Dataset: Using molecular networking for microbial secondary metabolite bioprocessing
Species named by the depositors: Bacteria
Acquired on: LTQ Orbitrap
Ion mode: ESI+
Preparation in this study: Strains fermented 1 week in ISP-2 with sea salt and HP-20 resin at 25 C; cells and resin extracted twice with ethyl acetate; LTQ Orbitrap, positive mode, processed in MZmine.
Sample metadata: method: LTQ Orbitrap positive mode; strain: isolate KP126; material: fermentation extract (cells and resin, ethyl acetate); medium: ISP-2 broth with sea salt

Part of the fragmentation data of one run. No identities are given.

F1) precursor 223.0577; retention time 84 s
[131.001]=148
[149.012]=194
[149.023]=409
[160.976]=153
[163.075]=66
[177.007]=673
[177.054]=1000
[184.969]=311
[187.059]=113
[195.017]=214
[195.055]=59
[199.207]=64
[204.082]=353
[204.167]=88

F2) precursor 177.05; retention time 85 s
[60.956]=32
[61.928]=31
[71.016]=31
[78.006]=34
[87.074]=34
[109.034]=39
[127.889]=32
[131.001]=211
[134.173]=31
[149.012]=246
[149.023]=1000
[150.947]=35
[167.023]=56
[172.027]=51

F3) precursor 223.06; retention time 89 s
[131.002]=115
[149.012]=143
[149.023]=428
[160.976]=121
[177.007]=653
[177.054]=1000
[178.122]=56
[184.969]=477
[187.060]=88
[194.060]=62
[195.017]=176
[195.056]=56
[204.083]=268
[207.985]=105

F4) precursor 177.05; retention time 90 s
[55.054]=26
[66.036]=23
[74.943]=24
[75.942]=26
[98.983]=24
[105.968]=31
[118.014]=24
[121.942]=26
[131.002]=175
[149.012]=194
[149.023]=1000
[167.023]=33
[167.147]=28
[172.919]=25

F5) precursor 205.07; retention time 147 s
[72.105]=18
[81.034]=19
[85.028]=43
[89.085]=15
[97.028]=133
[109.028]=44
[119.887]=15
[127.039]=257
[145.050]=58
[155.154]=14
[169.051]=17
[187.060]=1000
[189.945]=14
[199.215]=22

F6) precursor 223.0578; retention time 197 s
[149.023]=413
[160.976]=105
[177.007]=61
[177.054]=1000
[178.123]=132
[184.969]=49
[195.113]=43
[199.223]=50
[203.992]=50
[204.065]=45
[204.076]=263
[205.106]=49
[205.142]=49
[205.159]=43

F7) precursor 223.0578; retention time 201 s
[149.023]=378
[160.976]=100
[165.053]=29
[177.007]=62
[177.054]=1000
[178.123]=99
[184.969]=30
[193.049]=33
[195.112]=34
[199.220]=49
[203.990]=38
[204.075]=235
[204.113]=32
[204.159]=29

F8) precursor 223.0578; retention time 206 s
[149.023]=451
[160.977]=82
[177.008]=60
[177.055]=1000
[178.123]=125
[181.903]=60
[184.970]=39
[187.096]=45
[193.049]=35
[195.113]=49
[204.079]=230
[205.051]=40
[205.159]=42
[206.081]=45

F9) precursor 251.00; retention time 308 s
[96.924]=18
[98.984]=704
[103.076]=19
[141.988]=17
[169.178]=18
[174.992]=1000
[175.187]=19
[199.220]=31
[203.992]=33
[204.078]=166
[204.163]=29
[210.920]=18
[221.797]=19
[247.818]=22

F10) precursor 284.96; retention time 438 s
[98.984]=22
[125.000]=126
[130.065]=34
[132.081]=12
[160.977]=141
[170.060]=10
[186.992]=259
[204.078]=50
[222.969]=1000
[223.972]=12
[248.985]=27
[267.113]=416
[273.818]=65

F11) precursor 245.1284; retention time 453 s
[70.065]=40
[120.081]=663
[131.049]=34
[200.107]=39
[204.081]=21
[217.133]=1000
[217.272]=13
[228.102]=22

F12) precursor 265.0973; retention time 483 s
[204.076]=44
[206.083]=661
[207.084]=45
[207.092]=207
[208.095]=31
[219.091]=125
[220.095]=18
[235.086]=109
[237.102]=23
[246.103]=23
[247.086]=1000
[247.226]=33
[248.089]=156
[265.097]=31

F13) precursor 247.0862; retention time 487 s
[135.973]=55
[185.071]=278
[190.067]=50
[199.209]=66
[203.993]=68
[204.057]=51
[204.068]=138
[204.078]=417
[204.093]=66
[204.163]=62
[213.065]=94
[219.091]=1000
[220.094]=141
[227.957]=55

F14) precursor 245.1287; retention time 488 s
[70.065]=37
[120.081]=707
[125.096]=38
[131.049]=37
[144.081]=17
[171.101]=47
[189.112]=63
[200.107]=51
[203.992]=21
[204.076]=122
[204.161]=23
[217.133]=1000
[218.136]=75
[228.101]=29

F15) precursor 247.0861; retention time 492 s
[84.983]=38
[85.027]=43
[117.967]=37
[178.044]=41
[185.071]=239
[186.074]=50
[203.992]=70
[204.076]=343
[204.161]=57
[213.066]=87
[219.091]=1000
[220.075]=67
[220.094]=85
[225.269]=38

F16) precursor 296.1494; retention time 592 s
[148.112]=81
[176.107]=60
[194.117]=523
[203.997]=12
[204.081]=55
[204.101]=86
[206.117]=25
[212.091]=40
[222.112]=125
[250.143]=13
[268.154]=654
[273.818]=72
[278.138]=1000
[284.077]=13

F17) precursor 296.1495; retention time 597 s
[148.112]=72
[176.107]=57
[194.117]=527
[204.082]=36
[204.102]=85
[206.117]=19
[212.091]=44
[222.112]=115
[250.143]=15
[268.154]=612
[273.818]=42
[278.138]=1000
[278.339]=12

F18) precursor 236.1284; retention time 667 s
[120.081]=274
[165.870]=11
[166.086]=1000
[166.180]=12
[179.106]=68
[190.122]=214
[204.082]=31
[218.117]=203

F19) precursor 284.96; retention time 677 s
[98.984]=19
[125.000]=144
[160.976]=140
[169.065]=27
[183.080]=666
[183.188]=11
[186.992]=252
[204.078]=61
[211.075]=17
[222.968]=1000
[229.085]=41
[239.117]=36
[248.984]=23
[273.818]=74

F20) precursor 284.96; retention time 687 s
[98.984]=18
[125.000]=127
[160.976]=144
[169.065]=29
[183.080]=465
[186.992]=286
[204.079]=60
[222.968]=1000
[223.113]=16
[223.971]=17
[229.086]=15
[239.117]=29
[248.984]=27
[273.817]=21

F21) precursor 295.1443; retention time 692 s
[120.081]=447
[121.084]=28
[153.139]=24
[182.060]=48
[204.079]=111
[204.164]=21
[222.127]=21
[238.115]=32
[250.122]=62
[267.149]=1000
[268.152]=146
[273.818]=141
[277.216]=22
[284.078]=28

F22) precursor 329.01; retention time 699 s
[98.984]=127
[174.992]=342
[176.989]=151
[177.055]=16
[199.218]=19
[203.995]=19
[204.080]=103
[204.164]=16
[251.000]=495
[252.003]=81
[252.997]=1000
[264.103]=16
[273.818]=132
[284.078]=23

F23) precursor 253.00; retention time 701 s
[66.097]=48
[98.984]=1000
[99.951]=49
[150.135]=55
[151.927]=52
[174.992]=663
[176.989]=640
[199.215]=57
[203.771]=49
[203.997]=75
[204.081]=432
[204.166]=80
[229.171]=56
[236.075]=49

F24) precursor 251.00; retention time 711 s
[71.959]=24
[77.058]=26
[88.017]=26
[96.913]=24
[97.078]=27
[98.984]=758
[112.061]=29
[116.151]=30
[139.020]=25
[174.992]=1000
[199.220]=33
[203.995]=59
[204.080]=245
[204.165]=49

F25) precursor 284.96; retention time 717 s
[125.000]=124
[160.976]=160
[169.065]=15
[183.080]=349
[186.992]=257
[204.078]=60
[211.075]=17
[222.968]=1000
[223.972]=19
[229.085]=26
[238.180]=21
[248.985]=22
[256.190]=103
[273.818]=82

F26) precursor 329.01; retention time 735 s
[98.984]=126
[174.992]=344
[175.220]=14
[176.989]=144
[204.075]=115
[204.160]=23
[251.000]=503
[252.003]=71
[252.112]=14
[252.997]=1000
[253.289]=14
[273.818]=136
[284.078]=21
[311.220]=17

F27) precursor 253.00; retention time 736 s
[64.926]=44
[98.007]=45
[98.984]=1000
[100.878]=45
[113.012]=41
[121.036]=42
[128.128]=56
[151.138]=40
[174.992]=666
[176.989]=622
[199.216]=58
[203.991]=81
[204.076]=445
[204.161]=58

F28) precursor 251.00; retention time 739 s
[65.049]=25
[90.112]=28
[92.054]=25
[98.984]=747
[99.900]=25
[174.992]=1000
[187.085]=25
[196.230]=24
[199.209]=30
[203.990]=32
[204.075]=240
[204.160]=34
[216.016]=29
[228.892]=26

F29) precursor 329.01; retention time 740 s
[98.984]=115
[174.992]=325
[176.989]=142
[203.991]=21
[204.074]=108
[204.160]=17
[251.000]=532
[252.003]=84
[252.997]=1000
[272.745]=17
[272.899]=17
[273.052]=46
[273.818]=34
[293.209]=16

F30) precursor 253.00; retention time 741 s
[56.889]=35
[78.981]=45
[98.882]=43
[98.984]=1000
[114.949]=42
[174.992]=566
[176.888]=43
[176.989]=529
[199.122]=37
[203.991]=74
[204.076]=408
[204.161]=64

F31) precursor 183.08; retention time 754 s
[78.099]=17
[114.908]=18
[119.929]=16
[127.867]=17
[132.831]=17
[138.128]=109
[141.070]=65
[153.070]=329
[154.078]=44
[155.085]=1000
[155.154]=114
[165.070]=284
[168.057]=42
[183.080]=917

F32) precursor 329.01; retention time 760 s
[98.984]=117
[174.992]=343
[176.989]=160
[204.076]=110
[251.000]=582
[252.003]=82
[252.132]=17
[252.997]=1000
[264.105]=20
[273.818]=148
[284.077]=32
[293.209]=25
[310.236]=16
[311.221]=29

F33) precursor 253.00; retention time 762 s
[62.076]=53
[62.908]=45
[98.984]=1000
[99.879]=41
[159.099]=44
[174.992]=598
[176.989]=517
[199.206]=68
[204.075]=434
[219.059]=52
[227.813]=43

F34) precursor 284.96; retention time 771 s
[98.984]=16
[125.000]=125
[160.976]=134
[169.065]=18
[183.080]=427
[186.992]=245
[204.078]=62
[211.075]=16
[222.968]=1000
[223.972]=18
[229.086]=18
[248.983]=22
[266.100]=15
[273.818]=80

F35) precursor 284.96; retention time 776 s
[98.984]=19
[125.000]=119
[160.976]=154
[169.065]=36
[183.080]=613
[186.992]=258
[204.071]=71
[211.075]=16
[222.968]=1000
[229.085]=34
[248.984]=25
[264.104]=15
[266.101]=25
[273.818]=81

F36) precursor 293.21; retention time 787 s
[199.219]=65
[203.991]=93
[204.076]=377
[204.161]=84
[252.136]=75
[265.837]=64
[272.152]=62
[272.715]=65
[272.818]=62
[272.964]=68
[273.052]=70
[273.819]=130
[275.201]=1000
[284.079]=81

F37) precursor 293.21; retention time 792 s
[164.804]=56
[164.890]=55
[177.898]=60
[199.217]=68
[203.991]=107
[204.075]=467
[204.160]=73
[252.134]=64
[263.957]=51
[264.105]=93
[273.051]=57
[273.819]=609
[275.201]=1000
[284.078]=127

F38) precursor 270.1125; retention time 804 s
[204.073]=16
[210.091]=100
[238.086]=277
[242.117]=1000
[242.283]=13

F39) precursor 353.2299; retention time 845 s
[199.221]=57
[203.991]=74
[204.075]=439
[204.160]=74
[235.130]=386
[252.141]=69
[264.104]=81
[273.818]=572
[284.078]=125
[302.221]=56
[306.112]=57
[317.207]=86
[335.219]=1000
[336.221]=185

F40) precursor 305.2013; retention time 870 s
[103.054]=48
[105.070]=431
[109.076]=31
[110.084]=73
[199.206]=33
[201.138]=1000
[202.142]=123
[203.990]=56
[204.075]=183
[204.160]=42
[214.146]=53
[264.104]=39
[273.818]=232
[286.958]=236

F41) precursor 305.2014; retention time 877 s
[105.070]=467
[110.084]=98
[201.138]=1000
[202.142]=160
[204.072]=531
[204.157]=97
[214.146]=82
[252.117]=82
[259.144]=78
[273.818]=642
[284.078]=111
[286.957]=597
[287.136]=114
[298.899]=75

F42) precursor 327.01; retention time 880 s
[98.984]=90
[174.992]=321
[199.199]=19
[203.991]=14
[204.075]=81
[204.160]=11
[219.116]=11
[251.000]=1000
[252.111]=12
[264.103]=14
[273.818]=106
[284.079]=20
[309.206]=11

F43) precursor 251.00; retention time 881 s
[63.077]=23
[94.114]=20
[98.984]=760
[100.852]=22
[133.130]=25
[149.015]=21
[149.022]=21
[174.992]=1000
[179.226]=27
[203.991]=47
[204.075]=231
[204.160]=48

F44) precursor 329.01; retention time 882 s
[98.984]=131
[174.992]=336
[176.989]=129
[204.076]=131
[251.000]=543
[252.003]=74
[252.111]=21
[252.997]=1000
[264.104]=21
[266.005]=18
[273.818]=157
[283.060]=92
[284.078]=31
[311.223]=31

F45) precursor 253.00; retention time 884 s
[57.067]=43
[74.040]=51
[76.094]=50
[88.081]=46
[98.984]=1000
[174.992]=627
[176.989]=658
[198.132]=53
[199.202]=83
[204.075]=501
[204.160]=82
[236.912]=61

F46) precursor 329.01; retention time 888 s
[98.984]=150
[174.992]=356
[176.989]=155
[203.990]=28
[204.074]=127
[204.158]=25
[251.000]=578
[252.002]=69
[252.997]=1000
[264.104]=22
[273.818]=165
[283.060]=89
[284.077]=21
[293.211]=26

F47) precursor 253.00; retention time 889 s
[55.013]=51
[78.933]=62
[90.875]=60
[98.984]=1000
[120.948]=74
[123.930]=51
[162.097]=64
[174.992]=706
[176.989]=754
[199.202]=72
[203.988]=136
[204.073]=541
[204.158]=93
[248.129]=51

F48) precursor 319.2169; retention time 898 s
[103.054]=33
[105.070]=294
[106.073]=23
[124.100]=44
[203.987]=21
[204.072]=87
[213.139]=21
[215.154]=1000
[216.158]=156
[228.162]=52
[273.818]=113
[278.190]=304
[279.193]=58
[319.217]=71

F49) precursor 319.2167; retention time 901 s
[103.054]=25
[105.070]=284
[106.073]=21
[124.099]=46
[174.127]=20
[204.072]=45
[213.139]=20
[215.154]=1000
[216.157]=130
[228.162]=46
[273.818]=58
[278.190]=337
[279.193]=58
[319.217]=56

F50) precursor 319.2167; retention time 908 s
[103.054]=28
[105.070]=296
[106.073]=21
[124.099]=48
[174.128]=25
[204.070]=59
[213.138]=20
[215.154]=1000
[216.157]=131
[228.162]=43
[273.818]=70
[278.190]=337
[279.193]=63
[319.216]=62

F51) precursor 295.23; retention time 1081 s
[165.984]=18
[173.133]=24
[203.991]=24
[204.076]=157
[204.160]=33
[209.153]=22
[241.195]=56
[259.205]=122
[264.104]=21
[265.928]=21
[273.818]=177
[277.216]=1000
[284.078]=20
[290.773]=18

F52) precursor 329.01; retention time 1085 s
[98.984]=140
[174.992]=355
[175.995]=10
[176.989]=170
[204.073]=33
[251.000]=520
[252.003]=74
[252.997]=1000
[253.172]=12
[253.287]=10
[273.818]=47

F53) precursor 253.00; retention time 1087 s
[98.984]=1000
[99.055]=17
[114.069]=13
[174.992]=643
[175.995]=32
[176.989]=624
[180.862]=16
[199.249]=17
[203.990]=24
[204.074]=130
[204.159]=23
[208.186]=17
[222.071]=15
[233.919]=14

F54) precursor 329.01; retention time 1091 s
[98.984]=166
[174.992]=380
[175.995]=14
[176.989]=167
[204.072]=32
[251.000]=562
[252.003]=71
[252.997]=1000
[273.818]=38

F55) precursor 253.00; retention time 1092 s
[98.984]=1000
[100.988]=18
[164.988]=17
[169.197]=13
[174.992]=629
[175.995]=33
[176.989]=683
[199.217]=17
[203.987]=19
[204.071]=128
[204.155]=22
[208.932]=13
[218.015]=18
[232.893]=13

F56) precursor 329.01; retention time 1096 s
[98.984]=163
[174.992]=359
[175.995]=15
[176.989]=169
[204.071]=38
[251.000]=551
[252.003]=75
[252.997]=1000
[253.172]=12
[273.818]=47

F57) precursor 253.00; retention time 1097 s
[98.984]=1000
[114.061]=15
[116.995]=28
[125.144]=15
[174.992]=720
[175.995]=23
[176.989]=674
[190.192]=16
[199.193]=28
[204.071]=152
[204.156]=30
[239.275]=15

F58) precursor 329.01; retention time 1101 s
[98.984]=150
[174.992]=345
[176.989]=164
[204.072]=45
[251.000]=555
[252.003]=75
[252.997]=1000
[273.818]=55
[284.079]=11

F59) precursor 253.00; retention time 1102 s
[76.015]=21
[98.984]=1000
[113.930]=17
[116.994]=20
[134.180]=18
[174.992]=605
[176.989]=592
[195.000]=24
[199.188]=21
[202.095]=19
[203.988]=27
[204.072]=166
[204.157]=41
[217.052]=18

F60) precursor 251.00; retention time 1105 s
[75.040]=11
[97.063]=14
[98.984]=809
[127.095]=12
[138.935]=12
[140.075]=14
[157.185]=13
[162.043]=13
[174.992]=1000
[191.815]=12
[193.002]=21
[203.986]=23
[204.071]=118
[204.155]=26

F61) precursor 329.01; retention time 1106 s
[98.984]=156
[174.992]=347
[175.995]=12
[176.989]=154
[203.985]=11
[204.071]=53
[204.155]=13
[251.000]=521
[252.003]=68
[252.997]=1000
[253.174]=14
[273.818]=67
[284.078]=12

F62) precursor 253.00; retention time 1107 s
[76.889]=24
[98.984]=1000
[102.113]=24
[105.964]=28
[135.895]=28
[173.882]=22
[174.992]=656
[175.996]=39
[176.989]=685
[199.192]=34
[201.018]=24
[203.986]=43
[204.071]=228
[204.155]=45

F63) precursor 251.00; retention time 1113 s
[63.025]=22
[67.098]=16
[98.984]=733
[143.168]=17
[174.992]=1000
[175.206]=15
[178.179]=16
[203.987]=31
[204.071]=155
[204.155]=24
[238.930]=16
[243.929]=16
[246.309]=17
[247.911]=15

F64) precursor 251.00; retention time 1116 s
[79.005]=21
[92.033]=21
[98.984]=802
[106.047]=19
[127.926]=16
[136.000]=19
[145.985]=15
[174.992]=1000
[189.930]=16
[193.003]=25
[203.986]=39
[204.071]=165
[204.154]=33
[248.260]=19

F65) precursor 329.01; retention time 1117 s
[98.984]=138
[174.992]=344
[176.989]=168
[203.987]=13
[204.072]=76
[204.158]=13
[251.000]=563
[252.003]=62
[252.997]=1000
[253.172]=15
[264.104]=14
[273.818]=94
[284.079]=23
[311.223]=14

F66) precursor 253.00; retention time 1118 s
[74.088]=35
[98.984]=1000
[110.921]=43
[137.068]=33
[148.992]=32
[174.992]=651
[175.995]=66
[176.989]=607
[199.188]=45
[203.989]=67
[204.073]=336
[204.158]=50
[245.067]=33
[250.210]=35

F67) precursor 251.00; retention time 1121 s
[68.033]=21
[97.105]=18
[98.984]=695
[114.929]=17
[173.095]=22
[174.992]=1000
[176.108]=21
[178.120]=17
[199.188]=26
[203.988]=33
[204.072]=171
[204.157]=37
[227.891]=22
[232.842]=20

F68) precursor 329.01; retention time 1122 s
[98.984]=141
[174.992]=315
[176.989]=162
[203.989]=15
[204.073]=88
[204.158]=15
[251.000]=493
[252.003]=73
[252.104]=17
[252.997]=1000
[264.104]=14
[273.818]=113
[284.078]=16
[314.140]=16

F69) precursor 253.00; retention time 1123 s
[66.984]=39
[98.984]=1000
[100.120]=39
[104.915]=43
[133.992]=42
[134.821]=39
[174.992]=709
[176.989]=701
[194.007]=40
[199.190]=59
[203.951]=37
[203.988]=63
[204.072]=356
[204.156]=75

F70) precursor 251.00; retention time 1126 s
[60.032]=20
[84.906]=22
[92.092]=19
[98.984]=738
[105.087]=20
[105.969]=23
[126.930]=23
[130.164]=21
[155.083]=22
[174.992]=1000
[203.987]=31
[204.072]=212
[204.157]=46
[244.138]=21

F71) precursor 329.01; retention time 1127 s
[98.984]=150
[174.992]=311
[176.989]=171
[204.072]=98
[204.157]=20
[251.000]=528
[252.003]=66
[252.997]=1000
[272.289]=21
[273.818]=32
[284.077]=20
[310.124]=26
[314.141]=169
[315.145]=24

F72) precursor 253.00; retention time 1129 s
[69.077]=50
[75.022]=48
[88.951]=49
[92.113]=48
[98.984]=1000
[104.120]=44
[119.847]=49
[174.992]=713
[175.994]=77
[176.989]=616
[199.194]=75
[203.990]=93
[204.074]=414
[204.158]=70

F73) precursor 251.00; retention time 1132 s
[98.984]=736
[128.042]=24
[132.840]=23
[152.861]=25
[158.146]=24
[170.215]=22
[174.992]=1000
[199.195]=29
[203.990]=32
[204.075]=234
[204.160]=40
[248.142]=25

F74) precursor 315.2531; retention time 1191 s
[147.117]=12
[185.117]=11
[187.133]=12
[203.127]=21
[203.989]=13
[204.073]=80
[204.157]=14
[259.190]=50
[273.818]=100
[279.232]=424
[284.077]=17
[296.726]=11
[297.206]=11
[297.242]=1000

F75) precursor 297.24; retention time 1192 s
[71.022]=14
[203.985]=26
[204.070]=125
[204.155]=28
[243.210]=25
[252.104]=19
[261.221]=69
[264.104]=22
[265.952]=14
[265.964]=16
[265.983]=19
[273.818]=162
[279.232]=1000
[284.079]=25

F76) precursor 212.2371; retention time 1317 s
[50.987]=59
[52.958]=66
[87.892]=63
[122.852]=80
[161.882]=72
[199.210]=95
[203.987]=124
[204.072]=587
[204.156]=129
[212.237]=1000

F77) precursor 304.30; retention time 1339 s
[91.054]=25
[203.986]=17
[204.070]=85
[204.154]=13
[212.104]=11
[212.237]=1000
[213.241]=132
[252.113]=18
[264.105]=16
[265.935]=10
[273.818]=106
[284.079]=17
[286.960]=13

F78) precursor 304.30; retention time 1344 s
[91.054]=18
[203.987]=15
[204.071]=97
[204.154]=17
[212.012]=13
[212.238]=1000
[213.241]=141
[252.107]=16
[264.105]=15
[265.913]=12
[266.047]=13
[273.818]=128
[284.079]=23
[286.958]=18

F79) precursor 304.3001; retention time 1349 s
[91.054]=31
[115.125]=14
[199.190]=17
[203.987]=22
[204.071]=127
[210.051]=15
[212.237]=1000
[213.240]=137
[249.872]=17
[264.103]=21
[265.998]=17
[273.818]=159
[284.078]=28
[286.958]=35

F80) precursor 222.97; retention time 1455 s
[54.947]=23
[60.975]=27
[76.078]=24
[80.893]=28
[98.984]=115
[125.000]=122
[160.976]=1000
[161.979]=31
[176.125]=23
[199.185]=27
[199.194]=31
[203.982]=38
[204.067]=234
[204.151]=47

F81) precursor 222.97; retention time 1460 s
[62.952]=28
[63.984]=28
[98.984]=91
[110.045]=31
[125.000]=153
[129.960]=34
[160.977]=1000
[179.046]=27
[197.147]=29
[199.185]=33
[199.203]=27
[203.983]=46
[204.067]=256
[204.150]=52

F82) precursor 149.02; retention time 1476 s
[66.092]=53
[68.102]=63
[74.881]=63
[92.880]=65
[97.913]=78
[121.028]=282
[123.889]=60
[125.163]=59
[149.023]=1000

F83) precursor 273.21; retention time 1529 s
[121.101]=17
[139.112]=35
[149.096]=28
[167.107]=15
[185.117]=92
[199.133]=13
[203.128]=276
[204.066]=38
[215.047]=20
[217.143]=535
[241.179]=17
[244.263]=10
[258.769]=11
[259.190]=1000

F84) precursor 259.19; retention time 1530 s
[64.028]=17
[100.890]=17
[185.117]=87
[199.207]=30
[203.128]=341
[203.979]=28
[204.063]=162
[204.148]=20
[224.065]=21
[241.179]=24
[244.840]=20
[252.122]=21
[255.776]=22
[259.190]=1000

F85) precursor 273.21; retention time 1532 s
[121.101]=19
[139.112]=44
[149.096]=33
[167.107]=13
[171.138]=10
[185.117]=100
[199.133]=15
[203.127]=257
[204.065]=37
[215.047]=16
[217.143]=562
[241.179]=19
[259.190]=1000

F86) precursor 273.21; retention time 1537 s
[121.101]=16
[139.112]=36
[149.096]=25
[185.117]=81
[203.128]=225
[204.063]=48
[215.047]=18
[217.143]=494
[241.179]=18
[244.264]=14
[259.190]=1000

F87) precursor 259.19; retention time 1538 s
[63.030]=31
[65.052]=22
[147.159]=24
[185.117]=116
[199.202]=42
[203.127]=294
[203.978]=37
[204.062]=255
[204.147]=40
[208.951]=29
[236.025]=24
[247.159]=26
[252.114]=38
[259.190]=1000

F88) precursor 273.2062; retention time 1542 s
[121.101]=18
[139.112]=37
[149.096]=34
[185.117]=104
[199.133]=17
[203.128]=224
[204.063]=79
[215.047]=44
[217.143]=519
[241.180]=17
[244.264]=19
[252.109]=16
[259.190]=1000
[264.103]=15

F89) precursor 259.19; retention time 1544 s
[74.040]=39
[158.948]=33
[185.117]=82
[192.211]=36
[193.097]=38
[199.166]=37
[203.128]=289
[203.978]=65
[204.062]=352
[204.147]=68
[252.110]=59
[255.951]=36
[259.190]=1000

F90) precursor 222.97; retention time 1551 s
[63.029]=40
[78.068]=33
[78.996]=27
[92.067]=29
[98.984]=94
[125.000]=139
[152.996]=29
[160.976]=1000
[171.930]=29
[199.204]=36
[203.980]=51
[204.064]=255
[204.149]=52
[209.148]=32

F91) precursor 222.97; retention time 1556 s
[70.013]=31
[80.972]=28
[98.030]=27
[98.984]=119
[125.000]=144
[157.830]=26
[160.976]=1000
[161.064]=44
[199.176]=42
[202.002]=31
[203.979]=43
[204.063]=267
[204.147]=51
[207.099]=32
